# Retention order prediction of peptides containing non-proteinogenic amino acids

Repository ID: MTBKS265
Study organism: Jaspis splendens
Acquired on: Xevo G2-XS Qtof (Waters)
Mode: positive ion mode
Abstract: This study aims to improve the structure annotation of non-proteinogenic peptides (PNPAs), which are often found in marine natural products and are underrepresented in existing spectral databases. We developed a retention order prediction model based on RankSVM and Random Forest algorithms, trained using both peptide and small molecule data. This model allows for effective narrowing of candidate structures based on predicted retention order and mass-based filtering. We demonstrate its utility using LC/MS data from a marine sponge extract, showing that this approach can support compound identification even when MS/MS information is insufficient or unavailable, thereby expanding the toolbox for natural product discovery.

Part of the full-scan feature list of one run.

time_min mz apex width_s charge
11.51 112.093 3.8e2 1 -
11.51 115.089 3.6e2 1 -
11.51 60.044 5.4e2 1 -
11.51 147.932 4.8e2 3 -
11.52 862.733 3.8e2 1 -
11.52 102.075 2.3e2 1 -
11.52 980.272 3.2e2 1 -
11.52 149.933 3.1e2 1 -
11.52 833.699 2.3e2 1 -
11.52 862.705 4.8e2 1 -
11.52 115.085 4.7e2 7 -
11.53 863.217 3.6e2 1 -
11.53 137.108 4.9e2 0 -
11.53 865.684 3.8e2 1 -
11.53 149.928 3.0e2 1 -
11.54 884.754 2.3e2 1 -
11.54 863.204 4.9e2 1 -
11.54 885.232 2.3e2 1 -
11.54 285.298 3.5e2 1 -
11.54 149.933 5.8e2 1 -
11.54 865.184 3.9e2 1 -
11.55 863.227 3.6e2 1 -
11.55 111.092 2.4e2 1 -
11.55 149.021 3.8e2 1 -
11.55 115.090 3.5e2 1 -
11.56 863.707 3.1e2 1 -
11.56 147.937 2.9e2 2 -
11.56 144.982 2.3e2 1 -
11.56 102.094 5.1e2 1 -
11.57 60.042 2.7e2 1 -
11.57 147.930 3.9e2 3 -
11.57 279.093 2.7e2 1 -
11.58 167.033 4.2e2 4 -
11.58 279.087 3.1e2 1 -
11.58 284.293 5.6e2 1 -
11.58 936.266 3.1e2 1 -
11.58 863.723 3.1e2 2 -
11.59 885.225 2.7e2 1 -
11.59 60.044 5.9e2 1 -
11.59 149.928 3.5e2 2 -
11.60 884.725 3.0e2 1 -
11.60 279.159 4.3e2 1 -
11.61 112.093 2.8e2 1 -
11.61 862.704 4.7e2 1 -
11.61 982.264 2.3e2 1 -
11.61 115.086 5.3e2 3 -
11.61 862.722 4.3e2 1 -
11.62 85.084 5.3e2 1 -
11.62 149.029 4.7e2 1 -
11.62 137.106 3.9e2 3 -
11.63 863.708 3.2e2 2 -
11.63 115.083 3.3e2 1 -
11.64 371.310 2.5e2 2 -
11.64 884.729 2.3e2 1 -
11.64 149.023 4.2e2 3 -
11.64 980.283 2.7e2 2 -
11.64 279.164 2.6e2 1 -
11.65 862.694 4.0e2 1 -
11.65 88.083 3.8e2 1 -
11.66 149.931 4.3e2 8 -
11.66 980.300 2.4e2 1 -
11.67 862.709 4.0e2 1 -
11.68 115.086 4.9e2 3 -
11.68 147.928 2.9e2 1 -
11.69 147.934 4.4e2 2 -
11.69 980.287 3.6e2 1 -
11.70 60.047 4.4e2 2 -
11.70 863.210 3.5e2 1 -
11.70 936.269 2.5e2 2 -
11.71 115.087 3.2e2 2 -
11.71 147.926 3.0e2 1 -
11.71 863.228 4.3e2 1 -
11.71 149.930 3.5e2 2 -
11.72 863.207 3.6e2 2 -
11.72 137.106 3.3e2 5 -
11.72 863.722 3.2e2 1 -
11.72 958.278 2.6e2 1 -
11.73 124.088 2.3e2 1 -
11.74 147.930 4.8e2 2 -
11.74 957.778 2.6e2 1 -
11.74 115.084 3.8e2 2 -
11.74 339.324 3.0e2 1 -
11.75 112.086 3.9e2 1 -
11.75 149.940 3.4e2 1 -
11.75 279.089 3.2e2 1 -
11.75 862.706 4.8e2 1 -
11.75 102.099 2.5e2 1 -
11.76 115.087 5.5e2 1 -
11.77 124.086 2.3e2 1 -
11.77 147.935 5.1e2 1 -
11.77 863.222 5.0e2 4 2
11.78 279.093 3.1e2 2 -
11.78 958.290 2.6e2 1 -
11.78 149.937 2.3e2 1 -
11.78 115.087 4.7e2 1 -
11.78 980.276 4.3e2 1 1
11.79 862.721 5.1e2 1 -
11.79 339.329 3.8e2 1 -
11.79 884.729 3.1e2 1 -
11.79 936.767 2.7e2 2 -
11.79 112.083 2.4e2 1 -
11.80 863.695 3.3e2 1 -
11.80 112.087 2.6e2 1 -
11.80 86.080 2.3e2 2 -
11.80 102.090 6.1e2 1 -
11.80 980.276 3.3e2 1 -
11.81 884.736 3.0e2 1 -
11.81 60.043 5.1e2 2 -
11.81 112.085 2.4e2 1 -
11.81 137.106 2.6e2 3 -
11.82 392.244 3.1e2 1 -
11.82 88.083 2.7e2 1 -
11.83 115.086 4.4e2 2 -
11.83 958.288 2.9e2 1 -
11.83 1075.868 2.4e2 2 -
11.83 60.044 4.7e2 2 -
11.83 112.088 3.6e2 2 -
11.83 393.258 3.5e2 1 -
11.83 980.306 3.7e2 1 -
11.83 884.733 2.6e2 1 -
11.83 862.721 4.0e2 1 2
11.84 393.248 3.3e2 3 -
11.84 115.084 4.7e2 1 -
11.84 862.688 3.0e2 0 1
11.84 610.174 2.4e2 1 -
11.84 149.930 4.4e2 4 -
11.84 419.315 2.6e2 1 -
11.85 957.773 3.6e2 1 -
11.85 137.110 3.0e2 1 -
11.85 86.079 2.4e2 1 -
11.85 862.718 4.8e2 2 -
11.85 130.159 2.7e2 1 -
11.86 101.079 3.8e2 1 -
11.86 936.247 2.6e2 1 -
11.86 884.725 2.5e2 1 -
11.86 137.105 2.9e2 1 -
11.87 863.713 3.9e2 1 -
11.87 85.083 5.9e2 1 -
11.87 419.321 3.0e2 1 -
11.87 137.108 4.3e2 1 -
11.87 115.086 3.8e2 2 -
11.88 980.288 2.7e2 1 -
11.89 863.194 4.2e2 1 -
11.89 115.089 3.4e2 1 -
11.89 884.724 2.6e2 1 2
11.89 980.785 2.5e2 1 -
11.89 147.928 2.8e2 1 -
11.89 147.936 2.9e2 1 -
11.90 391.248 4.3e2 2 -
11.90 862.703 4.1e2 1 -
11.91 863.214 4.5e2 2 -
11.91 419.315 2.9e2 2 -
11.92 935.754 2.3e2 1 -
11.92 144.984 2.3e2 2 -
11.92 1053.337 3.2e2 1 -
11.93 147.931 5.5e2 2 -
11.93 149.935 2.4e2 1 -
11.93 279.094 2.3e2 1 -
11.93 137.107 4.8e2 2 -
11.93 88.072 3.4e2 1 -
11.93 884.743 2.8e2 1 -
11.93 111.097 2.3e2 1 -
11.94 980.286 5.5e2 2 -
11.94 279.098 2.8e2 3 -
11.94 419.317 2.6e2 1 -
11.94 863.690 2.4e2 1 -
11.97 88.080 4.1e2 2 -
11.97 115.086 5.2e2 3 -
11.98 884.730 2.9e2 1 2
11.98 279.090 2.9e2 1 -
11.98 935.756 3.4e2 1 -
11.98 147.932 3.0e2 1 -
11.98 610.182 2.9e2 3 -
11.98 869.717 4.2e2 1 -
11.99 957.774 2.6e2 1 -
12.00 147.930 4.7e2 1 -
12.00 112.084 2.8e2 1 -
12.00 981.284 2.4e2 1 -
12.00 88.073 5.5e2 2 -
12.00 60.049 2.4e2 2 -
12.00 339.359 5.7e2 1 -
12.00 980.282 3.0e2 1 -
12.00 610.195 2.8e2 1 -
12.00 147.936 2.5e2 1 -
12.01 149.930 3.6e2 2 -
12.01 279.094 2.4e2 1 -
12.01 115.084 4.8e2 1 -
12.01 863.698 2.3e2 2 -
12.02 862.727 3.5e2 1 -
12.02 958.283 3.1e2 1 -
12.02 863.202 5.0e2 3 -
12.02 112.087 2.8e2 2 -
12.02 60.045 5.5e2 1 -
12.02 137.104 2.6e2 1 -
12.03 980.288 3.0e2 2 -
12.03 610.187 2.3e2 2 -
12.03 863.217 5.7e2 1 -
12.03 102.100 2.9e2 1 -
12.04 339.345 3.7e2 1 -
12.04 936.779 2.3e2 2 -
12.04 885.213 2.4e2 2 -
12.04 747.523 2.5e2 1 -
12.05 958.278 2.5e2 1 -
12.06 60.044 4.7e2 2 -
12.06 664.469 3.1e2 1 -
12.06 137.109 3.1e2 1 -
12.07 115.087 4.2e2 4 -
12.07 144.982 3.1e2 1 -
12.07 112.085 2.6e2 1 -
12.07 709.517 2.3e2 1 -
12.07 766.533 5.1e2 1 -
12.07 1031.327 2.4e2 1 -
12.08 149.938 3.4e2 1 -
12.08 1097.358 2.9e2 1 -
12.08 279.098 2.5e2 2 -
12.08 112.087 2.6e2 0 -
12.08 101.082 3.0e2 1 -
12.08 694.503 2.8e2 1 -
12.08 751.512 2.8e2 1 -
12.09 709.508 3.6e2 1 -
12.09 958.282 3.0e2 1 -
12.09 680.483 2.5e2 2 -
12.09 936.264 3.5e2 1 -
12.09 767.564 2.8e2 1 -
12.09 863.211 5.3e2 2 -
12.10 338.338 5.1e2 1 1
12.10 665.457 3.3e2 1 -
12.10 88.082 3.1e2 2 -
12.10 749.537 2.6e2 1 -
12.11 863.222 5.6e2 1 -
12.11 85.083 5.3e2 1 -
12.11 751.526 6.1e2 3 -
12.11 980.291 3.1e2 1 -
12.11 102.102 2.6e2 1 -
12.11 935.773 2.4e2 1 -
12.11 982.286 2.7e2 1 -
12.11 695.511 2.6e2 2 -
12.11 1053.335 2.6e2 1 -
12.11 680.470 2.3e2 3 -
12.12 338.342 2.8e2 2 -
12.12 767.541 3.5e2 2 -
12.12 863.718 4.3e2 2 -
12.12 147.931 3.4e2 1 -
12.12 863.185 2.5e2 1 -
12.12 680.481 3.3e2 1 -
12.12 149.934 3.0e2 1 -
12.12 149.926 2.6e2 1 -
12.13 862.718 5.7e2 1 -
12.13 752.524 2.4e2 2 -
12.13 112.084 2.3e2 3 -
12.13 695.495 3.3e2 1 -
12.13 101.081 4.2e2 1 -
12.13 112.092 3.0e2 1 -
12.14 137.106 3.8e2 1 -
12.14 752.540 3.5e2 1 -
12.14 115.088 3.0e2 2 -
12.14 681.472 2.8e2 1 -
12.14 102.097 3.3e2 2 -
12.14 86.079 2.4e2 1 -
12.15 722.532 2.5e2 1 -
12.15 694.508 5.6e2 1 -
12.15 680.481 4.9e2 5 -
12.15 709.516 6.0e2 4 -
12.16 112.086 3.1e2 1 -
12.16 694.498 4.9e2 2 1
12.16 147.929 4.0e2 1 -
12.16 137.111 2.5e2 1 -
12.16 863.190 3.3e2 1 -
12.17 863.725 4.1e2 1 -
12.17 920.333 2.5e2 1 -
12.17 936.245 2.6e2 1 -
12.17 149.928 3.2e2 2 -
12.18 746.578 4.3e2 1 1
12.18 752.512 2.5e2 1 -
12.18 749.538 2.5e2 1 -
12.18 749.528 3.8e2 1 -
12.18 935.745 3.2e2 1 -
12.18 1053.823 2.9e2 1 -
12.18 149.926 2.3e2 1 -
12.19 767.540 4.1e2 3 -
12.19 115.083 3.5e2 1 -
12.19 681.482 3.3e2 1 -
12.19 694.488 4.5e2 1 -
12.19 665.464 5.0e2 5 -
12.19 981.289 2.3e2 2 -
12.20 709.522 5.1e2 1 -
12.20 60.048 4.4e2 1 -
12.20 149.929 3.4e2 1 -
12.21 862.732 4.0e2 1 -
12.21 936.270 2.4e2 2 -
12.22 958.276 2.4e2 2 -
12.22 864.222 2.4e2 1 -
12.22 752.518 2.6e2 1 -
12.22 695.505 3.6e2 2 -
12.22 60.046 5.7e2 1 -
12.22 88.080 5.0e2 1 -
12.22 935.752 2.8e2 2 -
12.23 980.273 3.8e2 1 -
12.23 147.928 2.8e2 1 -
12.23 863.216 5.6e2 2 -
12.23 884.719 2.3e2 1 -
12.23 149.932 3.9e2 4 -
12.23 863.706 4.4e2 1 -
12.24 749.533 2.9e2 2 -
12.24 680.466 3.4e2 0 -
12.24 149.929 2.8e2 1 -
12.24 709.510 5.4e2 1 1
12.24 1052.818 2.5e2 1 -
12.24 681.484 2.6e2 1 1
12.25 752.517 2.4e2 1 -
12.25 695.494 3.3e2 1 -
12.25 147.930 3.1e2 1 -
12.25 147.939 2.6e2 2 -
12.25 936.251 2.6e2 2 -
12.25 680.473 5.2e2 2 -
12.26 777.544 2.3e2 0 -
12.26 746.586 2.5e2 2 -
12.26 854.719 2.4e2 1 -
12.26 102.096 5.8e2 1 -
12.26 722.524 2.8e2 1 -
12.27 980.291 3.1e2 3 -
12.27 752.536 2.6e2 0 -
12.27 958.266 2.5e2 1 -
12.27 752.523 3.5e2 1 -
12.28 863.705 3.4e2 1 -
12.28 695.494 3.7e2 1 1
12.28 88.081 3.1e2 1 -
12.28 681.486 2.9e2 1 -
12.28 147.928 2.6e2 1 -
12.28 149.929 3.2e2 2 -
12.28 751.541 6.0e2 1 -
12.28 862.701 5.0e2 3 -
12.28 147.932 3.5e2 2 -
12.28 936.250 2.7e2 1 -
12.29 137.107 4.3e2 1 -
12.29 885.733 4.1e2 1 -
12.29 60.050 3.1e2 1 -
12.29 936.761 2.5e2 1 -
12.29 746.575 4.1e2 2 -
12.29 863.720 3.8e2 1 -
12.30 680.477 4.5e2 3 -
12.30 665.461 4.4e2 1 -
12.30 746.591 4.3e2 1 -
12.30 734.533 2.5e2 1 -
12.30 102.094 5.6e2 1 -
12.31 749.519 3.2e2 1 -
12.31 137.103 2.8e2 1 -
12.31 580.500 2.3e2 1 -
12.31 694.499 5.5e2 3 -
12.31 681.473 2.9e2 3 -
12.32 137.110 3.1e2 1 -
12.32 885.220 2.9e2 1 -
12.32 112.087 2.8e2 1 -
12.32 695.513 2.5e2 1 -
12.32 982.269 2.6e2 1 -
12.32 149.931 5.5e2 1 -
12.32 980.287 3.1e2 1 -
12.32 147.927 2.3e2 1 -
12.32 767.577 2.3e2 1 -
12.32 694.493 5.0e2 1 -
12.32 681.486 3.2e2 1 -
12.32 665.474 2.4e2 1 -
12.32 746.561 4.7e2 1 -
12.33 863.213 4.7e2 2 1
12.33 748.548 4.1e2 1 -
12.33 863.722 3.4e2 3 -
12.34 695.502 3.6e2 1 -
12.34 981.284 2.4e2 1 -
12.34 101.077 6.1e2 1 -
12.34 767.553 5.3e2 4 -
12.34 746.567 3.9e2 1 -
12.34 752.524 3.0e2 1 -
12.34 665.469 4.6e2 1 -
12.34 749.528 2.9e2 1 -
12.35 709.522 5.2e2 1 -
12.35 112.086 2.8e2 1 -
12.35 428.377 3.9e2 2 -
12.35 1075.344 2.6e2 2 -
12.35 147.931 3.7e2 5 -
12.36 149.931 4.3e2 4 -
12.36 680.476 3.9e2 2 1
12.36 429.371 3.6e2 2 -
12.36 428.385 4.6e2 1 -
12.36 863.234 5.2e2 1 -
12.36 980.294 3.4e2 2 -
12.36 936.255 2.8e2 1 1
12.37 149.929 2.7e2 2 -
12.37 734.533 2.6e2 2 -
12.37 767.559 2.4e2 1 -
12.37 862.715 5.4e2 4 -
12.37 665.465 3.0e2 2 -
12.37 767.539 2.7e2 2 -
12.37 709.509 4.4e2 1 -
12.37 695.502 2.6e2 2 -
12.37 632.448 3.6e2 2 -
12.38 863.215 5.8e2 1 1
12.38 746.576 3.6e2 2 -
12.38 749.542 2.5e2 0 -
12.38 185.114 2.7e2 2 -
12.38 142.097 2.3e2 1 -
